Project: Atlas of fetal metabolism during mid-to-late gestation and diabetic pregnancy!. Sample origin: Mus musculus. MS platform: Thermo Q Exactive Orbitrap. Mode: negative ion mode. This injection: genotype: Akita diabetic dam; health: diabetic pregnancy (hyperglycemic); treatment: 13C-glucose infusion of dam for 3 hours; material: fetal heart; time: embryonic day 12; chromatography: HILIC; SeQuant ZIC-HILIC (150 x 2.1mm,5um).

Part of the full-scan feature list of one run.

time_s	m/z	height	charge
1132	686.6542	3.0e4	-
1132	526.7607	2.4e4	-
1132	182.9027	2.3e4	-
1132	180.9504	2.2e4	-
1132	391.8164	2.1e4	-
1132	506.7507	2.1e4	-
1132	588.6968	2.0e4	-
1132	198.9610	2.0e4	-
1132	166.9348	2.0e4	-
1132	626.7162	2.0e4	-
1132	952.5095	2.0e4	-
1132	150.9819	1.8e4	-
1132	166.0209	1.6e4	-
1135	398.7898	1.8e5	-
1135	262.8766	1.4e5	-
1135	116.9431	1.3e5	-
1135	442.7798	1.2e5	-
1135	238.8963	1.2e5	-
1135	404.8238	1.1e5	-
1135	344.8214	1.1e5	-
1135	116.9613	9.3e4	-
1135	106.9921	8.4e4	-
1135	382.8419	7.7e4	-
1135	242.8937	7.5e4	-
1135	244.9302	7.3e4	-
1135	116.9511	5.8e4	-
1135	482.7331	5.6e4	-
1135	194.9475	5.1e4	-
1135	116.9751	5.1e4	-
1135	240.8560	5.0e4	-
1135	504.7795	4.6e4	-
1135	542.7353	4.6e4	-
1135	160.9534	4.4e4	-
1135	664.6726	4.1e4	-
1135	163.9351	4.1e4	-
1135	284.8842	4.0e4	-
1135	360.8343	3.6e4	-
1135	97.9633	3.4e4	-
1135	119.0000	3.3e4	-
1135	406.8219	3.1e4	-
1135	114.9786	2.7e4	-
1135	830.5735	2.6e4	-
1135	141.9530	2.5e4	-
1135	309.8710	2.4e4	-
1135	198.8733	2.4e4	-
1135	724.6100	2.4e4	-
1135	862.5208	2.3e4	-
1135	325.8452	2.2e4	-
1135	224.8819	2.1e4	-
1135	202.9441	2.0e4	-
1135	240.8943	1.6e4	-
1135	986.4564	1.6e4	-
1139	420.7978	2.4e5	-
1139	254.8704	2.1e5	-
1139	278.8504	1.8e5	-
1139	222.9224	1.8e5	-
1139	115.9738	1.3e5	-
1139	218.9124	1.2e5	-
1139	141.9719	1.2e5	1
1139	360.7956	1.2e5	-
1139	458.7539	1.1e5	-
1139	177.9298	1.1e5	-
1139	398.8157	1.1e5	-
1139	262.9025	8.5e4	-
1139	285.8527	6.9e4	-
1139	203.9067	6.3e4	-
1139	400.7879	5.6e4	-
1139	256.8684	4.8e4	-
1139	98.9470	4.3e4	-
1139	182.9783	4.1e4	-
1139	138.9577	3.8e4	-
1139	360.8602	3.6e4	-
1139	566.7154	3.6e4	-
1139	444.7777	3.4e4	-
1139	179.9090	3.1e4	-
1139	150.9578	3.0e4	-
1139	202.9163	2.8e4	-
1139	604.6704	2.8e4	-
1139	202.8999	2.8e4	-
1139	400.8137	2.8e4	-
1139	301.8264	2.8e4	-
1139	121.9652	2.7e4	-
1139	522.7510	2.7e4	-
1139	130.9734	2.6e4	-
1139	115.0150	2.4e4	-
1139	764.6290	2.3e4	-
1139	72.9638	2.2e4	-
1139	74.9723	2.2e4	-
1139	182.9089	2.1e4	-
1139	562.7112	2.1e4	-
1139	522.7248	2.1e4	-
1139	786.6099	2.0e4	-
1139	224.9205	1.8e4	-
1139	864.5199	1.8e4	-
1139	184.9421	1.7e4	-
1139	138.9506	1.5e4	-
1139	184.9767	1.4e4	-
1142	480.7350	1.6e5	-
1142	338.8135	1.6e5	-
1142	496.7090	1.1e5	-
1142	294.8242	8.4e4	-
1142	580.6914	7.1e4	-
1142	134.9684	7.0e4	-
1142	116.9407	6.6e4	-
1142	520.7532	6.3e4	-
1142	422.7957	5.6e4	-
1142	602.6728	5.6e4	-
1142	159.0047	5.5e4	-
1142	72.9751	5.0e4	-
1142	460.7518	5.0e4	-
1142	100.9630	4.2e4	-
1142	416.7618	4.0e4	-
1142	116.9647	3.9e4	-
1142	174.9224	3.8e4	-
1142	159.9636	3.8e4	-
1142	85.0102	3.1e4	-
1142	72.9721	3.1e4	-
1142	196.9243	3.1e4	-
1142	160.9266	2.9e4	-
1142	536.7010	2.6e4	-
1142	124.9641	2.4e4	-
1142	72.9598	2.1e4	-
1142	341.8189	2.1e4	-
1142	682.6452	2.1e4	-
1142	622.6813	2.1e4	-
1142	176.9372	2.0e4	-
1142	553.7252	1.9e4	-
1142	662.6672	1.5e4	-
1142	780.6021	1.5e4	-
1142	644.6888	1.5e4	-
1142	545.7382	1.3e4	-
1145	116.9545	1.1e5	-
1145	414.7638	1.1e5	-
1145	116.9913	7.3e4	-
1145	116.9526	5.4e4	-
1145	160.9415	4.6e4	-
1145	642.6905	3.8e4	-
1145	680.6469	3.8e4	-
1145	161.0028	3.2e4	-
1145	620.7090	3.0e4	-
1145	134.9238	2.4e4	-
1145	72.9849	2.4e4	-
1145	544.7331	2.0e4	-
1145	604.7347	2.0e4	-
1145	808.5923	1.9e4	-
1145	500.7437	1.9e4	-
1145	569.6994	1.8e4	-
1145	578.6847	1.8e4	-
1145	878.4951	1.8e4	-
1149	116.9722	1.2e5	-
1149	116.9490	6.7e4	-
1149	558.7088	5.2e4	1
1149	182.9456	4.7e4	-
1149	618.6460	4.2e4	-
1149	184.9510	3.5e4	-
1149	582.6893	3.1e4	-
1149	702.6279	3.1e4	-
1149	620.6441	2.4e4	-
1149	278.2474	1.9e4	-
1149	561.7124	1.9e4	-
1149	623.6796	1.8e4	-
1149	619.6771	1.6e4	-
1152	718.6022	3.1e4	-
1152	824.5662	1.8e4	-
1152	840.5379	1.7e4	-
1152	581.6910	1.2e4	-
1152	670.6805	1.1e4	-
1156	182.8972	7.0e4	-
1156	116.9252	5.9e4	-
1156	658.6645	3.8e4	-
1156	160.8937	2.0e4	-
1156	72.9516	2.0e4	-
1156	660.6631	1.9e4	-
1156	756.5575	1.7e4	-
1156	734.5749	1.5e4	-
1156	550.7217	1.4e4	-
1156	842.5371	1.4e4	-
1156	894.4681	1.0e4	-
1159	184.9516	3.6e4	-
1159	183.0263	2.9e4	-
1159	634.6198	2.2e4	-
1159	740.5833	2.2e4	-
1159	720.6001	1.6e4	-
1163	200.0017	1.2e4	-
1163	171.0759	1.1e4	-
1166	596.6648	4.8e4	-
1166	598.6628	2.7e4	-
1166	91.0295	1.2e4	-
1166	368.8402	1.0e4	-
1169	376.7695	4.9e4	-
1169	498.7070	4.4e4	-
1169	476.7255	2.7e4	-
1169	514.6805	2.2e4	-
1169	178.9017	2.0e4	-
1169	509.7298	1.5e4	-
1169	676.6369	1.3e4	-
1169	259.8779	1.2e4	-
1169	496.7516	1.2e4	-
1169	392.7831	1.0e4	-
1169	340.8119	1.0e4	-
1173	436.7716	1.6e5	-
1173	374.7714	1.4e5	-
1173	474.7278	6.5e4	-
1173	438.7695	6.0e4	-
1173	536.7270	6.0e4	-
1173	512.6824	4.8e4	-
1173	430.7373	4.6e4	-
1173	182.8950	4.0e4	-
1173	574.6827	3.2e4	-
1173	674.6387	2.4e4	-
1173	696.6199	2.4e4	-
1173	612.6386	2.3e4	-
1173	432.7352	1.9e4	-
1173	576.6804	1.8e4	-
1173	117.9531	1.3e4	-
1173	614.6360	1.3e4	-
1176	182.9544	1.1e5	-
1176	636.6830	3.0e4	-
1176	538.7253	3.0e4	-
1176	161.9430	1.3e4	-
1179	83.0235	2.5e4	-
1179	340.8282	2.0e4	-
1179	396.7941	1.9e4	-
1179	638.6811	1.7e4	-
1179	518.7325	1.2e4	-
1183	314.8494	3.7e4	-
1183	272.8365	2.2e4	-
1183	502.7583	1.5e4	-
1183	392.7728	1.3e4	-
1183	294.8501	1.3e4	-
1183	234.1567	9.7e3	-
1187	232.9038	5.1e4	-
1187	380.8206	3.1e4	-
1187	336.8072	2.0e4	-
1187	403.9207	1.7e4	-
1187	482.7612	1.6e4	-
1187	276.8939	1.5e4	-
1187	498.7350	1.4e4	-
1187	458.7980	1.3e4	-
1187	394.7725	1.2e4	-
1190	254.8615	4.7e4	-
1190	184.9681	2.5e4	-
1190	365.9649	1.9e4	-
1190	190.8902	1.8e4	-
1190	269.0533	1.5e4	-
1190	203.9067	1.3e4	-
1190	115.0496	1.1e4	-
1193	298.8753	4.6e4	-
1193	320.8326	3.0e4	-
1193	376.7983	2.3e4	-
1193	343.9572	2.0e4	-
1193	420.8127	1.5e4	-
1193	425.9025	1.5e4	-
1193	303.9649	1.4e4	-
1193	332.8637	1.4e4	-
1193	266.8915	1.1e4	-
1193	466.7870	1.0e4	-
1193	338.8432	1.0e4	-
1193	306.8662	9.5e3	-
1197	172.9155	8.5e4	-
1197	266.0094	5.3e4	-
1197	184.9863	3.4e4	-
1197	360.8244	3.1e4	-
1197	278.8763	2.6e4	-
1197	364.8468	2.4e4	-
1197	256.8624	2.3e4	-
1197	324.8545	2.1e4	-
1197	409.9289	1.9e4	-
1197	442.7675	1.5e4	-
1197	169.0854	1.4e4	-
1197	387.9469	1.3e4	-
1197	222.9095	1.3e4	-
1197	404.8389	1.2e4	-
1197	480.7779	1.2e4	-
1197	378.7992	1.1e4	-
1197	184.9943	1.1e4	-
1197	486.7838	1.0e4	-
1197	470.8095	9.5e3	-
1200	216.9297	7.8e4	-
1200	210.9247	4.7e4	-
1200	156.9379	3.6e4	-
1200	184.9511	3.4e4	-
1200	270.8918	3.1e4	-
1200	174.9164	2.8e4	-
1200	222.0193	2.6e4	-
1200	250.9174	2.5e4	-
1200	306.0016	1.9e4	-
1200	426.7943	1.9e4	-
1200	296.8547	1.3e4	-
1200	388.8505	1.2e4	-
1200	146.9850	1.2e4	-
1200	349.9911	1.1e4	-
1204	238.8876	6.9e4	-
1204	282.9017	4.8e4	-
1204	327.9835	3.0e4	-
1204	240.8887	2.5e4	-
1204	304.8591	2.3e4	-
1204	287.9913	2.2e4	-
1204	322.8697	1.6e4	-
1204	280.8809	1.5e4	-
1204	371.9733	1.4e4	-
1204	192.9142	1.1e4	-
1204	166.0599	9.9e3	-
1207	182.9342	9.0e4	-
1207	310.8762	7.7e4	-
1207	350.8686	3.4e4	-
1207	288.8940	3.1e4	-
1207	344.8509	2.9e4	-
1207	184.9309	2.8e4	-
1207	348.8730	1.8e4	-
1207	410.8214	1.6e4	-
1207	450.8145	1.2e4	-
1207	370.8502	1.2e4	-
1207	308.8807	1.1e4	-
1207	316.8772	1.1e4	-
1207	322.8939	1.0e4	-
1207	292.8734	9.8e3	-
1207	312.8740	9.3e3	-
1211	393.9548	2.1e4	-
1211	388.8654	1.1e4	-
1214	416.8399	1.8e4	-
1214	382.8616	1.0e4	-
1214	278.8800	1.0e4	-
1214	442.8269	1.0e4	-
1221	183.0283	7.7e4	-
1221	185.0264	2.5e4	-
1221	184.9944	9.7e3	-
1225	184.9363	1.3e4	-
1225	166.0601	1.1e4	-
1228	200.9558	1.2e5	-
1228	140.9764	1.1e5	-
1228	78.9574	2.3e4	-
1232	188.9377	2.2e5	-
1232	206.9483	8.4e4	-
1232	162.9588	5.0e4	-
1232	160.9632	3.5e4	-
1232	184.8917	1.4e4	-
1232	318.8562	9.3e3	-
1235	266.9280	6.1e4	-
1235	312.9132	1.8e4	-
1235	118.9404	9.5e3	-
1235	105.0177	9.2e3	-
1239	224.9141	3.4e4	-
1239	276.9001	2.1e4	-
1239	103.9973	1.2e4	-
1239	120.9948	1.0e4	-
1239	260.9351	9.8e3	-
1242	342.8710	1.5e4	-
1242	118.0074	1.4e4	-
1245	182.9546	1.1e5	-
1245	182.8979	4.1e4	-
1245	366.8861	1.1e4	-
1245	163.0603	9.8e3	-
1249	194.9044	5.8e4	-
1249	123.9448	3.5e4	-
1249	118.9498	3.0e4	-
1249	105.9342	2.4e4	-
1249	182.9444	2.2e4	-
1249	182.9401	1.7e4	-
1249	143.9138	1.6e4	-
1249	352.8933	1.4e4	-
1249	306.9202	1.3e4	-
1249	274.9175	1.3e4	-
1249	426.8524	1.2e4	-
1252	158.9423	4.5e4	-
1252	96.9584	1.5e4	-
1256	234.9248	1.4e4	-
1256	180.9505	1.0e4	-
1259	316.8911	1.9e4	-
1259	264.9071	1.7e4	-
1259	182.9829	1.2e4	-
1259	400.8648	1.2e4	-
1259	235.9032	1.2e4	-
1259	332.8990	1.1e4	-
1263	196.9397	1.3e4	-
1263	147.0283	1.1e4	-
1266	183.0295	4.7e4	-
1266	176.9404	2.9e4	-
1266	256.9144	1.4e4	-
1266	388.0277	1.3e4	-
1266	320.8892	1.1e4	-
1270	182.9551	1.2e5	-
1270	256.9009	1.0e4	-
1273	300.9033	2.6e4	-
1273	156.9472	1.8e4	-
1277	182.9343	9.5e4	-
1277	74.9922	3.7e4	-
1280	134.9839	1.1e5	-
1280	354.0405	2.0e4	-
1280	212.9738	1.2e4	-
1280	138.9811	1.2e4	-
1280	166.0469	9.0e3	-
1284	192.9740	1.9e4	-
1284	136.9604	1.7e4	-
1284	260.9226	1.6e4	-
1284	268.9189	1.6e4	-
1284	212.9491	1.5e4	-
1284	258.9466	1.4e4	-
1284	166.0454	1.0e4	-
1287	234.9435	5.4e4	-
